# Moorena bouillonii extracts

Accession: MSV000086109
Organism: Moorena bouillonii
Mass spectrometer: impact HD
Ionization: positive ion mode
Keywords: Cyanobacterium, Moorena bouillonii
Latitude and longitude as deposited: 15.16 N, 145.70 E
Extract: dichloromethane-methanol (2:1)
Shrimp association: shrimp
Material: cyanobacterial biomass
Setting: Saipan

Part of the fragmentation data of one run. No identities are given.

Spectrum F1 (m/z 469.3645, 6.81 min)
Mz 105.0418 | intensity 0.20
Mz 123.0154 | intensity 0.06
Mz 137.1081 | intensity 0.03
Mz 177.0687 | intensity 0.04
Mz 181.0613 | intensity 0.03
Mz 209.0677 | intensity 0.02
Mz 217.1046 | intensity 0.03
Mz 235.1128 | intensity 0.03
Mz 432.1714 | intensity 0.04
Mz 467.3675 | intensity 1.00

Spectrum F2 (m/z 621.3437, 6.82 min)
Mz 393.9633 | intensity 0.11
Mz 475.9906 | intensity 0.11
Mz 477.2249 | intensity 0.31
Mz 477.9855 | intensity 0.21
Mz 540.0040 | intensity 0.53
Mz 550.2558 | intensity 0.18
Mz 558.0152 | intensity 0.17
Mz 592.3036 | intensity 0.71
Mz 593.3068 | intensity 0.31
Mz 621.3430 | intensity 1.00

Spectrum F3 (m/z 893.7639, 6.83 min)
Mz 163.0908 | intensity 0.03
Mz 165.0699 | intensity 0.17
Mz 205.1038 | intensity 0.02
Mz 429.3675 | intensity 1.00
Mz 430.3709 | intensity 0.33
Mz 431.3745 | intensity 0.06
Mz 449.3528 | intensity 0.02

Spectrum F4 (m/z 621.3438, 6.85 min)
Mz 393.9645 | intensity 0.16
Mz 475.9908 | intensity 0.15
Mz 477.2256 | intensity 0.40
Mz 477.9854 | intensity 0.27
Mz 540.0044 | intensity 0.64
Mz 550.2557 | intensity 0.21
Mz 558.0151 | intensity 0.21
Mz 592.3036 | intensity 0.79
Mz 593.3073 | intensity 0.35
Mz 621.3430 | intensity 1.00

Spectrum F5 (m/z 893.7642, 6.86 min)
Mz 163.0903 | intensity 0.03
Mz 165.0696 | intensity 0.21
Mz 166.0734 | intensity 0.03
Mz 205.1051 | intensity 0.03
Mz 429.3673 | intensity 1.00
Mz 430.3711 | intensity 0.35
Mz 431.3747 | intensity 0.06
Mz 449.3549 | intensity 0.07

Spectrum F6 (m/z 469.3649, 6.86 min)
Mz 95.0565 | intensity 0.11
Mz 105.0420 | intensity 0.15
Mz 123.0894 | intensity 0.06
Mz 161.1107 | intensity 0.07
Mz 209.0592 | intensity 0.08
Mz 382.3051 | intensity 0.08
Mz 394.1913 | intensity 0.08
Mz 432.1644 | intensity 0.08
Mz 466.3846 | intensity 0.08
Mz 467.3673 | intensity 1.00

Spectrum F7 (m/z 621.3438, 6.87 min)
Mz 393.9635 | intensity 0.18
Mz 475.9903 | intensity 0.19
Mz 477.2248 | intensity 0.34
Mz 477.9857 | intensity 0.32
Mz 540.0045 | intensity 0.87
Mz 550.2556 | intensity 0.21
Mz 558.0153 | intensity 0.29
Mz 592.3037 | intensity 0.73
Mz 593.3080 | intensity 0.33
Mz 621.3437 | intensity 1.00

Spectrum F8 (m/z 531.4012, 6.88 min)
Mz 104.9721 | intensity 0.07
Mz 191.0857 | intensity 1.00
Mz 192.0895 | intensity 0.12
Mz 209.0981 | intensity 0.17
Mz 225.0289 | intensity 0.05
Mz 237.0635 | intensity 0.15
Mz 238.0655 | intensity 0.03
Mz 253.0909 | intensity 0.22
Mz 529.4534 | intensity 0.12
Mz 531.4026 | intensity 0.09

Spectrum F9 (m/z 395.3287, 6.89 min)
Mz 97.0360 | intensity 0.77
Mz 107.0569 | intensity 0.29
Mz 109.0367 | intensity 0.52
Mz 112.0483 | intensity 0.35
Mz 134.0717 | intensity 1.00
Mz 158.0144 | intensity 0.42
Mz 183.0957 | intensity 0.30
Mz 197.1157 | intensity 0.36
Mz 322.2428 | intensity 0.37
Mz 323.2493 | intensity 0.30

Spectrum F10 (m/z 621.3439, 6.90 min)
Mz 393.9647 | intensity 0.21
Mz 475.9912 | intensity 0.21
Mz 477.2257 | intensity 0.35
Mz 477.9862 | intensity 0.35
Mz 540.0043 | intensity 1.00
Mz 550.2563 | intensity 0.21
Mz 558.0154 | intensity 0.33
Mz 592.3041 | intensity 0.69
Mz 593.3076 | intensity 0.30
Mz 621.3434 | intensity 0.84

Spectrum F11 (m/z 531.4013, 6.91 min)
Mz 191.0856 | intensity 1.00
Mz 192.0895 | intensity 0.13
Mz 209.0975 | intensity 0.14
Mz 225.0261 | intensity 0.06
Mz 237.0643 | intensity 0.20
Mz 238.0659 | intensity 0.05
Mz 253.0910 | intensity 0.15
Mz 311.0883 | intensity 0.08
Mz 529.4540 | intensity 0.09
Mz 531.3975 | intensity 0.09

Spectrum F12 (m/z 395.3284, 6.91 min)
Mz 97.0354 | intensity 0.24
Mz 109.0363 | intensity 0.32
Mz 123.0545 | intensity 0.08
Mz 134.0722 | intensity 0.16
Mz 158.0147 | intensity 0.13
Mz 171.0968 | intensity 0.11
Mz 183.0963 | intensity 0.13
Mz 241.1437 | intensity 0.07
Mz 268.1681 | intensity 0.07
Mz 395.3279 | intensity 1.00

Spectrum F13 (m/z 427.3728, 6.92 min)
Mz 121.0743 | intensity 0.23
Mz 139.0879 | intensity 0.27
Mz 163.0905 | intensity 0.25
Mz 165.0698 | intensity 1.00
Mz 177.0718 | intensity 0.21
Mz 203.1109 | intensity 0.15
Mz 205.1037 | intensity 0.19
Mz 312.2221 | intensity 0.18
Mz 367.2177 | intensity 0.22
Mz 425.3553 | intensity 0.26

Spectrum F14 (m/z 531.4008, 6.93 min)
Mz 191.0855 | intensity 1.00
Mz 192.0886 | intensity 0.11
Mz 209.0973 | intensity 0.18
Mz 225.0271 | intensity 0.06
Mz 237.0649 | intensity 0.18
Mz 238.0659 | intensity 0.04
Mz 253.0900 | intensity 0.17
Mz 311.0880 | intensity 0.06
Mz 529.4554 | intensity 0.07
Mz 531.3986 | intensity 0.08

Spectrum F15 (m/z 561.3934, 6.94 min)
Mz 154.0199 | intensity 0.07
Mz 205.1019 | intensity 0.24
Mz 237.0652 | intensity 0.10
Mz 237.1315 | intensity 0.07
Mz 238.0840 | intensity 0.13
Mz 239.0927 | intensity 1.00
Mz 240.0957 | intensity 0.15
Mz 241.0892 | intensity 0.06
Mz 559.4349 | intensity 0.11
Mz 561.3996 | intensity 0.05

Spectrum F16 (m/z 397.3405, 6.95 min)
Mz 69.0360 | intensity 0.23
Mz 81.0374 | intensity 0.08
Mz 83.0539 | intensity 0.17
Mz 97.0353 | intensity 0.76
Mz 109.0370 | intensity 1.00
Mz 110.0411 | intensity 0.08
Mz 123.0542 | intensity 0.07
Mz 394.3379 | intensity 0.11
Mz 395.3422 | intensity 0.19
Mz 397.3400 | intensity 0.49

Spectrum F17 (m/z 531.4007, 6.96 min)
Mz 191.0855 | intensity 1.00
Mz 192.0896 | intensity 0.12
Mz 209.0970 | intensity 0.12
Mz 225.0270 | intensity 0.04
Mz 237.0643 | intensity 0.10
Mz 238.0632 | intensity 0.02
Mz 253.0907 | intensity 0.15
Mz 311.0874 | intensity 0.03
Mz 529.4562 | intensity 0.04
Mz 531.3973 | intensity 0.06

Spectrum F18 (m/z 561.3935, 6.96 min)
Mz 154.0201 | intensity 0.05
Mz 205.1023 | intensity 0.32
Mz 206.1059 | intensity 0.04
Mz 237.1298 | intensity 0.05
Mz 238.0844 | intensity 0.12
Mz 239.0925 | intensity 1.00
Mz 240.0951 | intensity 0.15
Mz 241.0912 | intensity 0.06
Mz 283.0855 | intensity 0.05
Mz 559.4371 | intensity 0.10

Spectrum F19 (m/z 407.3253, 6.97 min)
Mz 83.0533 | intensity 0.10
Mz 109.0741 | intensity 0.10
Mz 121.0738 | intensity 0.09
Mz 135.0914 | intensity 0.09
Mz 173.0768 | intensity 0.13
Mz 253.1444 | intensity 0.18
Mz 267.1612 | intensity 0.09
Mz 268.1693 | intensity 1.00
Mz 269.1748 | intensity 0.21
Mz 407.3239 | intensity 0.70

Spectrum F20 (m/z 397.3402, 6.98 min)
Mz 69.0356 | intensity 0.26
Mz 83.0537 | intensity 0.18
Mz 95.0555 | intensity 0.06
Mz 97.0352 | intensity 0.80
Mz 109.0369 | intensity 1.00
Mz 110.0406 | intensity 0.12
Mz 123.0544 | intensity 0.13
Mz 125.1060 | intensity 0.08
Mz 395.3430 | intensity 0.10
Mz 397.3400 | intensity 0.54

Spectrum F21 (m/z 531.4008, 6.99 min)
Mz 191.0853 | intensity 1.00
Mz 192.0890 | intensity 0.07
Mz 209.0976 | intensity 0.13
Mz 253.0900 | intensity 0.16
Mz 529.4601 | intensity 0.07
Mz 531.4023 | intensity 0.07

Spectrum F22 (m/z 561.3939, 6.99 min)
Mz 154.0207 | intensity 0.04
Mz 205.1020 | intensity 0.28
Mz 237.1315 | intensity 0.04
Mz 238.0842 | intensity 0.11
Mz 239.0926 | intensity 1.00
Mz 240.0963 | intensity 0.14
Mz 241.0865 | intensity 0.04
Mz 281.1223 | intensity 0.03
Mz 283.0846 | intensity 0.05
Mz 559.4329 | intensity 0.11

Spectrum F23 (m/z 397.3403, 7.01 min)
Mz 69.0359 | intensity 0.23
Mz 81.0377 | intensity 0.05
Mz 83.0541 | intensity 0.14
Mz 97.0353 | intensity 0.71
Mz 109.0369 | intensity 1.00
Mz 110.0409 | intensity 0.07
Mz 123.0548 | intensity 0.13
Mz 125.1066 | intensity 0.09
Mz 327.2586 | intensity 0.05
Mz 397.3398 | intensity 0.49

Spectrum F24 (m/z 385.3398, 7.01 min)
Mz 95.0558 | intensity 0.08
Mz 97.0353 | intensity 0.61
Mz 109.0370 | intensity 1.00
Mz 109.0735 | intensity 0.06
Mz 110.0405 | intensity 0.09
Mz 123.0546 | intensity 0.17
Mz 149.1100 | intensity 0.06
Mz 159.0944 | intensity 0.07
Mz 367.3280 | intensity 0.12
Mz 385.3394 | intensity 0.42

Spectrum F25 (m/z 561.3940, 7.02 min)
Mz 133.0758 | intensity 0.08
Mz 159.0959 | intensity 0.07
Mz 205.1021 | intensity 0.59
Mz 206.1060 | intensity 0.06
Mz 238.0856 | intensity 0.10
Mz 239.0924 | intensity 1.00
Mz 240.0959 | intensity 0.15
Mz 241.0884 | intensity 0.07
Mz 287.1281 | intensity 0.07
Mz 559.4282 | intensity 0.30

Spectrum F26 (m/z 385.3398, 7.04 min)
Mz 95.0558 | intensity 0.09
Mz 97.0352 | intensity 0.64
Mz 109.0370 | intensity 1.00
Mz 110.0406 | intensity 0.09
Mz 123.0543 | intensity 0.18
Mz 149.1097 | intensity 0.06
Mz 159.0947 | intensity 0.07
Mz 163.0903 | intensity 0.07
Mz 367.3288 | intensity 0.11
Mz 385.3393 | intensity 0.42

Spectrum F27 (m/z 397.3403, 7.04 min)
Mz 69.0359 | intensity 0.18
Mz 83.0541 | intensity 0.14
Mz 97.0352 | intensity 0.77
Mz 109.0368 | intensity 1.00
Mz 110.0401 | intensity 0.08
Mz 123.0542 | intensity 0.10
Mz 125.1070 | intensity 0.08
Mz 394.3407 | intensity 0.06
Mz 395.3443 | intensity 0.07
Mz 397.3401 | intensity 0.54

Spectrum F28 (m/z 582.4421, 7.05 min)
Mz 119.0590 | intensity 0.83
Mz 121.0750 | intensity 0.68
Mz 133.0765 | intensity 0.69
Mz 145.0776 | intensity 1.00
Mz 153.1052 | intensity 0.96
Mz 157.0789 | intensity 0.82
Mz 171.0954 | intensity 0.70
Mz 187.1278 | intensity 0.70
Mz 197.1128 | intensity 0.73
Mz 209.1162 | intensity 0.93

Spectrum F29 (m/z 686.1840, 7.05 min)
Mz 223.0477 | intensity 0.71
Mz 225.0278 | intensity 0.37
Mz 281.0386 | intensity 0.26
Mz 284.9984 | intensity 0.21
Mz 299.0501 | intensity 0.75
Mz 300.0520 | intensity 0.23
Mz 355.0614 | intensity 1.00
Mz 356.0631 | intensity 0.43
Mz 357.0596 | intensity 0.22
Mz 429.0824 | intensity 0.20

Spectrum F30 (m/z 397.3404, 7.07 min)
Mz 69.0361 | intensity 0.25
Mz 83.0540 | intensity 0.16
Mz 97.0351 | intensity 0.78
Mz 98.0391 | intensity 0.06
Mz 109.0370 | intensity 1.00
Mz 110.0403 | intensity 0.06
Mz 123.0542 | intensity 0.13
Mz 125.1069 | intensity 0.08
Mz 161.1110 | intensity 0.06
Mz 397.3400 | intensity 0.61
